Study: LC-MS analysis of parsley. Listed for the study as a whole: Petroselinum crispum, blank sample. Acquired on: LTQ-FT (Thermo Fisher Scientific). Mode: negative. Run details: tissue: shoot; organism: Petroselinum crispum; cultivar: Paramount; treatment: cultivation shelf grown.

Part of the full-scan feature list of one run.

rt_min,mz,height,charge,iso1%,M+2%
88.83,546.320,1.8e4,1,32,-
88.83,841.494,1.7e4,1,50,14
88.83,562.315,1.2e4,1,25,-
88.88,557.275,3.0e4,1,30,-
89.00,713.411,2.5e4,1,42,-
89.00,901.479,2.0e4,1,51,17
89.00,459.275,1.7e4,1,31,-
89.06,697.378,3.0e4,1,38,-
89.06,709.363,2.9e4,1,32,-
89.22,869.359,6.1e4,1,54,18
89.22,823.357,5.5e4,1,48,-
89.22,489.306,3.4e4,1,26,-
89.22,443.301,1.2e4,-,-,-
89.22,479.277,1.2e4,-,-,-
89.29,705.347,5.1e4,1,42,-
89.36,671.364,1.3e4,1,42,-
89.44,540.330,1.7e4,1,29,-
89.44,381.264,1.2e4,-,-,-
89.66,392.211,1.4e5,1,22,4
89.74,459.275,1.6e4,-,-,-
89.80,537.327,5.4e4,1,30,-
89.87,504.309,4.0e4,1,25,-
90.05,877.478,1.3e4,1,43,32
90.11,405.207,3.4e4,1,27,-
90.38,652.419,1.0e4,-,-,-
90.54,753.405,8.9e4,1,40,12
90.66,727.410,2.2e4,1,43,-
90.66,911.371,1.1e4,1,48,-
90.82,769.436,1.2e4,-,-,-
90.82,444.332,9.7e3,1,26,-
90.89,293.212,2.0e4,1,21,-
90.89,877.480,1.1e4,1,41,-
91.11,430.973,1.1e5,1,10,-
91.18,494.969,9.8e4,1,10,-
91.18,873.462,1.6e4,1,47,-
91.28,915.493,7.2e4,1,55,19
91.28,869.489,3.1e4,1,51,-
91.33,685.379,1.2e5,1,42,8
91.33,487.291,1.8e4,1,28,-
91.38,707.363,1.1e4,1,38,-
91.38,821.469,1.1e4,-,-,-
91.44,674.403,2.9e4,1,47,-
91.44,537.328,1.5e4,1,33,-
91.79,713.417,2.9e4,1,44,-
91.79,633.416,1.4e4,1,41,-
91.79,679.419,1.1e4,1,47,-
91.85,711.395,8.3e4,1,41,-
91.85,697.377,3.5e4,1,34,-
91.92,699.392,1.8e4,1,40,-
92.05,927.493,3.1e4,1,49,-
92.15,663.427,1.5e4,1,45,-
92.31,775.503,1.4e4,1,50,-
92.37,658.409,1.2e4,1,45,-
92.44,577.268,1.3e4,1,27,-
92.73,753.405,2.2e4,1,48,18
92.79,650.403,3.2e4,1,34,-
92.79,547.291,2.4e4,1,33,-
92.79,837.462,1.3e4,1,51,-
92.91,257.212,9.9e3,-,-,-
93.25,687.395,2.6e4,1,43,-
93.25,557.320,1.2e4,-,-,-
93.36,1035.664,3.2e4,1,61,-
93.42,480.309,2.4e4,1,33,-
93.42,757.437,1.4e4,1,35,-
93.42,624.292,1.1e4,1,33,-
93.58,825.368,1.9e4,1,41,-
93.58,871.372,1.7e4,1,53,-
93.66,960.643,9.7e3,-,-,-
93.73,465.306,5.3e4,1,24,-
93.73,419.301,3.5e4,1,25,-
93.73,455.278,2.4e4,-,-,-
93.73,482.296,1.1e4,-,-,-
93.73,969.542,9.9e3,-,-,-
93.79,711.395,2.7e4,-,-,-
93.79,255.233,1.4e4,-,-,-
93.89,503.278,4.0e4,1,28,36
93.89,530.298,2.4e4,1,29,-
93.95,712.400,1.0e4,-,-,-
93.99,566.346,4.0e4,1,30,7
93.99,384.275,1.1e4,-,-,-
94.05,751.374,2.6e4,1,47,-
94.05,699.395,2.0e4,1,32,-
94.05,707.361,1.6e4,1,49,-
94.05,713.427,1.3e4,1,53,-
94.10,633.412,1.0e4,-,-,-
94.15,559.291,5.1e4,1,33,-
94.15,887.373,1.1e4,1,49,-
94.21,823.480,1.9e4,1,47,-
94.21,663.427,1.4e4,-,-,-
94.46,715.381,5.9e4,1,37,39
94.46,743.417,3.3e4,1,36,-
94.46,742.401,3.0e4,-,-,-
94.46,853.480,3.0e4,1,55,17
94.53,545.312,1.2e4,-,-,-
94.71,755.420,9.7e3,1,39,-
94.79,577.268,8.9e4,1,30,10
94.87,865.480,1.3e4,1,43,-
95.01,1013.568,1.0e4,-,-,-
95.25,727.380,2.2e4,1,45,40
95.25,691.407,1.4e4,-,-,-
